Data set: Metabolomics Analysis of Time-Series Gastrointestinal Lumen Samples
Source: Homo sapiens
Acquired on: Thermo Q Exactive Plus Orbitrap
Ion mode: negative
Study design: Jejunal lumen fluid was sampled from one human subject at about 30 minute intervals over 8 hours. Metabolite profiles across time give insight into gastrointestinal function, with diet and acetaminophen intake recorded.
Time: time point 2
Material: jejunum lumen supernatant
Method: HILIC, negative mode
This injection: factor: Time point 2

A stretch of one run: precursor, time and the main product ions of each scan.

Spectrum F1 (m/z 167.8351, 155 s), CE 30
132.866, 100.00
167.835, 21.48

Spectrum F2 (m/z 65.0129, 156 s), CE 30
53.538, 1.01
65.013, 100.00

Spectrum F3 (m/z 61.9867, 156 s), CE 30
61.987, 100.00

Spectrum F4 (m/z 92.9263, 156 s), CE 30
66.710, 18.60
79.721, 14.05
92.926, 100.00

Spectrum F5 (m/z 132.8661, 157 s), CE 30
59.015, 1.42
80.176, 1.27
102.586, 1.27
132.866, 100.00

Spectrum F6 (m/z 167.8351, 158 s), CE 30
132.866, 100.00
167.835, 20.64

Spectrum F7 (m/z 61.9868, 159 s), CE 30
61.987, 100.00

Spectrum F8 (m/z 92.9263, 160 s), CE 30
51.865, 11.33
51.868, 11.82
92.926, 100.00

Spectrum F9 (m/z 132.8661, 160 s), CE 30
50.851, 1.16
73.566, 1.25
132.866, 100.00

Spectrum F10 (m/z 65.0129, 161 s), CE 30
64.005, 1.73
64.944, 1.58
65.013, 100.00

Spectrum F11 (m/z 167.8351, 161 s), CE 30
132.866, 100.00
167.835, 21.67

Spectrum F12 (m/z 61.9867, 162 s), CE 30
61.987, 100.00

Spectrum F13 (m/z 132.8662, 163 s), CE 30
63.971, 1.53
76.010, 1.26
90.089, 1.34
132.866, 100.00

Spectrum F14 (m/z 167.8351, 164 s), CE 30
132.866, 100.00
167.835, 20.73

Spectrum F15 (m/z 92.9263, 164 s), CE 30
50.923, 11.05
50.956, 10.49
50.996, 9.61
51.940, 10.83
55.066, 10.36
59.934, 10.39
64.971, 9.19
65.935, 10.72
66.060, 9.86
71.051, 9.63
76.018, 12.62
79.021, 11.63
82.980, 12.46
83.914, 11.46
85.026, 13.21
92.926, 100.00

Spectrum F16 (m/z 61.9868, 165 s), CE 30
61.987, 100.00

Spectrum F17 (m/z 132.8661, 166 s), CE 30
70.867, 1.29
70.970, 1.43
93.643, 1.52
132.866, 100.00

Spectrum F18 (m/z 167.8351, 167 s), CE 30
132.866, 100.00
167.835, 21.20

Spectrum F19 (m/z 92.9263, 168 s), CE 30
65.013, 18.73
72.079, 18.47
92.927, 100.00

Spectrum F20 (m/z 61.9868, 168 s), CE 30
61.987, 100.00

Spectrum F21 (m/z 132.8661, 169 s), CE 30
91.321, 1.39
107.502, 1.33
132.866, 100.00

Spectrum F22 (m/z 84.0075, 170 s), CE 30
71.271, 67.72
74.761, 100.00

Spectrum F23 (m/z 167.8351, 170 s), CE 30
132.866, 100.00
167.835, 24.61

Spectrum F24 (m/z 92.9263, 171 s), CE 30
92.926, 100.00
93.007, 17.10

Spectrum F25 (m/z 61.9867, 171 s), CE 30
61.987, 100.00

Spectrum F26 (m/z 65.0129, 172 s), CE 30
55.404, 1.18
65.013, 100.00

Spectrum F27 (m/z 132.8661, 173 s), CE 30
55.274, 1.22
65.627, 1.22
77.740, 1.54
78.836, 1.19
79.769, 1.24
81.676, 1.26
82.903, 1.33
90.194, 1.32
101.671, 1.19
109.708, 1.22
110.938, 1.30
132.866, 100.00

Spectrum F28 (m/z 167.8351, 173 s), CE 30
132.866, 100.00
167.835, 19.40

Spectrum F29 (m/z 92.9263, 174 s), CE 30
88.855, 16.24
92.926, 100.00

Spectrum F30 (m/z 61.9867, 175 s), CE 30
61.987, 100.00

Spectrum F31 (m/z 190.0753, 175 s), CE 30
59.012, 1.80
71.012, 1.90
100.044, 6.04
101.951, 1.99
102.947, 1.62
116.038, 54.64
117.035, 1.68
190.075, 100.00

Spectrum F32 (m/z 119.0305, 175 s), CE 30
55.933, 5.25
63.004, 25.59
97.983, 6.16
100.873, 6.37
101.020, 10.40
119.031, 100.00

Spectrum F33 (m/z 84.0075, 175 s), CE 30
69.038, 100.00
71.362, 92.92
76.695, 82.42

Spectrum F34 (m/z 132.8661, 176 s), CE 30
71.012, 1.75
115.002, 1.84
115.919, 1.28
132.866, 100.00

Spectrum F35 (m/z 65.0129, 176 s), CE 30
62.909, 1.09
65.013, 100.00

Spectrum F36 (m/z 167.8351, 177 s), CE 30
132.866, 100.00
167.835, 21.68

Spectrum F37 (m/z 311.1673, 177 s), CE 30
183.011, 1.86
311.167, 100.00

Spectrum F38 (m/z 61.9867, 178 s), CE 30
61.987, 100.00

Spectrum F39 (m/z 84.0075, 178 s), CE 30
53.525, 100.00

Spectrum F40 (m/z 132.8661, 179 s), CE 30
72.377, 1.17
73.006, 1.15
85.245, 1.15
132.866, 100.00

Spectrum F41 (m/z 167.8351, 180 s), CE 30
132.866, 100.00
167.835, 21.29

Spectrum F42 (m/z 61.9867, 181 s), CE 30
61.987, 100.00

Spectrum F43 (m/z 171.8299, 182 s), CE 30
99.924, 2.65
134.864, 98.68
136.861, 100.00
171.830, 45.97

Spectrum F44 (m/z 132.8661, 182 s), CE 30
58.036, 1.16
74.896, 1.08
84.908, 1.19
132.866, 100.00

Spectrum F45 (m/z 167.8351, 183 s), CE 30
132.866, 100.00
167.835, 21.91

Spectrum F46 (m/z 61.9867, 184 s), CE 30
61.987, 100.00

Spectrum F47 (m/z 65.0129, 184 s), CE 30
64.005, 1.89
64.944, 1.26
65.013, 100.00

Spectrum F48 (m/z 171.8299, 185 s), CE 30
134.864, 100.00
136.861, 92.38
171.830, 40.65

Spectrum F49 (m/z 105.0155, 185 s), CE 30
54.396, 100.00
60.105, 94.53

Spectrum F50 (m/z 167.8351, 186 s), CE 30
132.866, 100.00
167.835, 20.31

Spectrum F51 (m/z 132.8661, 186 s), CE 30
50.769, 1.15
64.521, 1.38
68.256, 1.25
73.162, 1.44
79.129, 1.42
89.263, 1.36
103.141, 1.44
119.465, 1.52
132.866, 100.00

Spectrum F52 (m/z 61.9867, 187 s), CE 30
61.987, 100.00

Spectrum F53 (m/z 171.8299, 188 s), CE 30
115.919, 2.81
134.864, 100.00
136.861, 92.48
171.830, 39.97

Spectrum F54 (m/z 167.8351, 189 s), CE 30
132.866, 100.00
167.835, 24.07

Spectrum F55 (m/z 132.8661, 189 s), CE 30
54.718, 1.46
60.939, 1.41
76.520, 1.37
96.478, 1.49
99.659, 1.53
132.866, 100.00

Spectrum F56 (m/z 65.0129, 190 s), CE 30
53.058, 0.85
65.013, 100.00

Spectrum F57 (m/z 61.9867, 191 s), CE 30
61.987, 100.00

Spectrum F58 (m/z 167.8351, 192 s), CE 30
132.866, 100.00
167.835, 19.96

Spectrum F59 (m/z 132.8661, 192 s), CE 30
62.089, 1.43
71.012, 1.33
86.946, 1.48
94.038, 1.58
129.827, 1.37
132.866, 100.00

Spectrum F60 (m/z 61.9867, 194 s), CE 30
61.987, 100.00
